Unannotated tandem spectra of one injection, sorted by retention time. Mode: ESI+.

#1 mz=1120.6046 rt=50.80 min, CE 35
620.690, 13
685.426, 12
964.501, 14
994.638, 89
1048.991, 100
1091.522, 36

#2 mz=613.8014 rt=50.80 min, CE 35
525.169, 55
552.937, 100
578.180, 77

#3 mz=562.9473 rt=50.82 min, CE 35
214.885, 18
456.993, 26
460.782, 100
480.064, 8
505.099, 10
516.899, 39
520.778, 80
527.289, 94
545.728, 96
546.428, 64

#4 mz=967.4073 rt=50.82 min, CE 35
296.016, 100
393.109, 11
724.271, 12
793.431, 23
894.071, 7
909.017, 28
930.590, 69

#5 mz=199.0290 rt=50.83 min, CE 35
92.940, 11
94.982, 16
96.941, 70
107.031, 16
110.865, 12
124.941, 25
135.081, 18
157.824, 100
163.173, 23
181.026, 92

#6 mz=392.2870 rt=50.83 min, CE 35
148.928, 100
150.130, 43
278.823, 34
279.951, 75
310.353, 15
348.019, 13
357.092, 27
361.316, 24
374.168, 54
375.164, 34

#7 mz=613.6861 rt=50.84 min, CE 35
254.972, 32
425.220, 100
560.091, 81
578.314, 84

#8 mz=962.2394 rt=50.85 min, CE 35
424.499, 100
456.555, 20
872.898, 17
935.564, 88
944.457, 19

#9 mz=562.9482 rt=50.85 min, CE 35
331.074, 19
416.393, 16
431.492, 32
527.041, 23
544.393, 60
545.235, 100

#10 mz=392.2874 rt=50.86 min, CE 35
148.873, 92
167.000, 21
260.832, 15
278.741, 25
279.835, 100
316.121, 13
355.980, 14
357.097, 20
374.220, 26
374.832, 12

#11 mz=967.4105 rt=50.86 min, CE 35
551.052, 64
666.583, 21
877.308, 16
878.218, 24
902.891, 97
912.633, 29
917.550, 61
929.148, 27
931.009, 38
957.613, 100

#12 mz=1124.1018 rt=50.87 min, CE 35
504.859, 40
791.991, 37
895.231, 15
992.140, 14
1083.613, 35
1086.253, 74
1105.813, 100

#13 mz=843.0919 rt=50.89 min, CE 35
268.746, 81
452.401, 40
602.512, 55
676.025, 79
685.212, 54
775.490, 49
778.768, 43
813.491, 100
825.092, 53
836.289, 63

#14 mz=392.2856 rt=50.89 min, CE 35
149.026, 100
166.944, 49
167.964, 24
278.889, 85
280.011, 85
303.814, 17
311.128, 27
351.105, 20
356.810, 54
374.226, 50

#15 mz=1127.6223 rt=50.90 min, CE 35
470.379, 100

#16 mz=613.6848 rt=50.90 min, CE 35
288.006, 100
317.284, 13
393.058, 39
456.921, 50
567.058, 22
568.343, 60
576.864, 42
582.683, 11
594.986, 19
595.597, 53

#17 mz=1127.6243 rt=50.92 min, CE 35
888.472, 100
941.751, 37
949.083, 94

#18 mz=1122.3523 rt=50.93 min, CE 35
778.148, 24
779.132, 25
878.031, 37
889.983, 44
894.030, 28
990.042, 100
991.273, 38
1057.924, 25
1092.227, 26
1114.636, 40

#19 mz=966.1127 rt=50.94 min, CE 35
748.835, 55
798.918, 61
934.414, 100
945.897, 33

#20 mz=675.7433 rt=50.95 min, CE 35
406.747, 7
415.354, 12
658.114, 11
667.293, 100

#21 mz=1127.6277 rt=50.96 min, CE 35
351.057, 40
382.767, 10
590.782, 100
602.316, 17
603.207, 85
621.172, 91
1109.388, 96

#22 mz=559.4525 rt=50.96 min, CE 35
398.486, 46
483.024, 25
487.097, 20
515.247, 23
517.767, 37
522.564, 33
535.457, 23
538.148, 43
540.999, 30
550.256, 100

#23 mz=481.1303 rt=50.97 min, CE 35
239.114, 13
325.014, 15
369.267, 12
374.386, 26
391.219, 41
400.969, 30
413.134, 42
423.322, 25
445.498, 27
462.764, 100

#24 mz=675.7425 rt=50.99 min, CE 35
487.966, 30
657.171, 100

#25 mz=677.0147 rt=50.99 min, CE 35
377.060, 24
474.127, 100
485.158, 51
566.074, 46
578.549, 67
580.405, 33
631.135, 67
633.327, 25
641.055, 20
659.528, 69

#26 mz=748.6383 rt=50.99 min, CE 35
343.446, 25
689.282, 25
705.039, 100
731.421, 74

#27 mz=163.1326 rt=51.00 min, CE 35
88.935, 22
106.926, 100
144.989, 6

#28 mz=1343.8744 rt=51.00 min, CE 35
417.507, 100

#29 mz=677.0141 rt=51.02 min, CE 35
275.975, 25
340.835, 6
445.392, 31
522.658, 51
615.206, 10
623.231, 24
659.060, 100

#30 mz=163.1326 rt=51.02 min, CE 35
100.882, 9
106.967, 100
144.991, 9

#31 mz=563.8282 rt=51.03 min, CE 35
366.307, 27
467.543, 40
517.184, 48
526.035, 44
527.248, 50
528.108, 67
545.283, 100
546.114, 92
547.412, 40
554.489, 62

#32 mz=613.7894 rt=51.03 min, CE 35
306.987, 28
554.005, 61
596.087, 100

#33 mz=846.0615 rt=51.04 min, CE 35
230.734, 16
424.725, 26
506.031, 7
580.179, 69
671.574, 14
743.492, 80
771.750, 18
827.901, 22
828.654, 50
837.039, 100

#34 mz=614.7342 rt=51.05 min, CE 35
273.232, 42
516.206, 12
596.461, 7
597.415, 100

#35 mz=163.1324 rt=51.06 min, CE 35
88.874, 24
100.876, 11
106.987, 100
145.077, 8

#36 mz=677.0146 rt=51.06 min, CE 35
271.154, 16
281.961, 49
546.953, 22
609.306, 14
617.127, 14
622.172, 16
635.858, 16
654.588, 30
657.360, 21
658.945, 100

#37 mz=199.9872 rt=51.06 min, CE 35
107.979, 2
122.131, 3
135.148, 3
158.910, 100
182.083, 8

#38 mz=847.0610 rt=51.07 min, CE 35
271.699, 20
369.704, 72
667.668, 100

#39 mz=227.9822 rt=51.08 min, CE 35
175.224, 3
186.855, 100
192.191, 3
200.023, 2
209.198, 13
210.098, 13

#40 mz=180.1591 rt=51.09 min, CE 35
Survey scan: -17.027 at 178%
138.970, 13
152.002, 52
159.865, 10
163.080, 100

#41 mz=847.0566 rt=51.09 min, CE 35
660.687, 100

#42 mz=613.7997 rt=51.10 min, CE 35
249.286, 12
433.342, 24
520.875, 36
536.805, 37
550.207, 14
571.928, 61
576.281, 17
577.644, 100
590.928, 64
595.014, 16

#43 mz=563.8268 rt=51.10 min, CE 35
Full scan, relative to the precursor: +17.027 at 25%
188.076, 25
211.169, 29
254.998, 30
461.792, 25
483.584, 40
517.098, 43
527.646, 100
541.969, 26
544.368, 53
556.162, 34

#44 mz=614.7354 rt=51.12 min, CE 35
368.797, 45
448.146, 40
481.276, 81
517.976, 100
533.110, 83
558.227, 48
561.115, 56
564.818, 55
568.039, 31
596.207, 56

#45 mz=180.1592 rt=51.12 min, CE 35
138.055, 5
138.864, 3
151.901, 16
163.099, 100

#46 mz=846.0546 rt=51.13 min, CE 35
613.580, 85
632.091, 100
700.256, 78

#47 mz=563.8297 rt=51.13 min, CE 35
306.972, 30
417.288, 51
449.507, 42
505.502, 21
510.113, 52
513.563, 100
528.062, 67
533.714, 41
543.300, 48
544.681, 57

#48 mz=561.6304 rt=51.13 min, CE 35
183.901, 19
259.283, 27
319.305, 20
412.255, 21
443.969, 33
486.813, 15
515.206, 20
519.059, 11
543.960, 24
549.685, 100

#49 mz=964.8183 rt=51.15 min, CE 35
836.474, 100
857.388, 6
900.918, 20
905.507, 8
932.672, 45

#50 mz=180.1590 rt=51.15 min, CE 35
138.958, 8
152.241, 11
161.754, 4
163.065, 100

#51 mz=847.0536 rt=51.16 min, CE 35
367.147, 31
609.558, 80
730.623, 38
837.687, 100

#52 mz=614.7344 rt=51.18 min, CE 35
354.028, 46
543.157, 91
557.399, 38
582.901, 15
595.919, 100
596.895, 89
598.948, 21

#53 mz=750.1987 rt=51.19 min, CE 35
213.133, 8
580.596, 28
620.063, 27
650.365, 13
668.300, 37
672.184, 29
687.223, 41
717.537, 46
723.466, 100
741.259, 13

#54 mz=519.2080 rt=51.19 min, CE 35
272.828, 39
320.822, 23
385.099, 11
429.253, 22
469.824, 21
477.959, 100
481.203, 10
482.564, 38
483.327, 30
501.124, 69

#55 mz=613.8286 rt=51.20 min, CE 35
451.151, 100
468.805, 89
499.339, 41
505.923, 71
521.151, 41
549.723, 67
550.835, 54
554.130, 84
578.086, 90
596.303, 26

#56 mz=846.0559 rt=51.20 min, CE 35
447.686, 32
672.997, 15
701.569, 17
704.606, 15
764.584, 21
768.076, 50
797.911, 100
807.927, 12
827.796, 13

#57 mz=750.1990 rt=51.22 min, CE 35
557.733, 57
608.318, 29
648.860, 25
662.304, 61
701.928, 46
707.497, 15
712.306, 30
714.081, 26
731.500, 100
732.578, 13

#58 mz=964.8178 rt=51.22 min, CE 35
353.244, 17
448.218, 18
522.996, 19
766.669, 69
780.387, 14
842.024, 17
915.917, 74
941.659, 100

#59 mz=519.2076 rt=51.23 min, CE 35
297.051, 24
381.006, 13
394.989, 32
444.235, 10
476.084, 52
493.095, 36
495.921, 11
499.120, 63
500.816, 100
501.493, 38

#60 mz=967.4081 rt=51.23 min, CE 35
810.393, 100
834.811, 40
901.896, 33
931.309, 14
948.738, 78
954.517, 49
959.058, 84

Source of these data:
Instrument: LTQ-FT (Thermo Fisher Scientific)
Sample: blank injection
Dataset: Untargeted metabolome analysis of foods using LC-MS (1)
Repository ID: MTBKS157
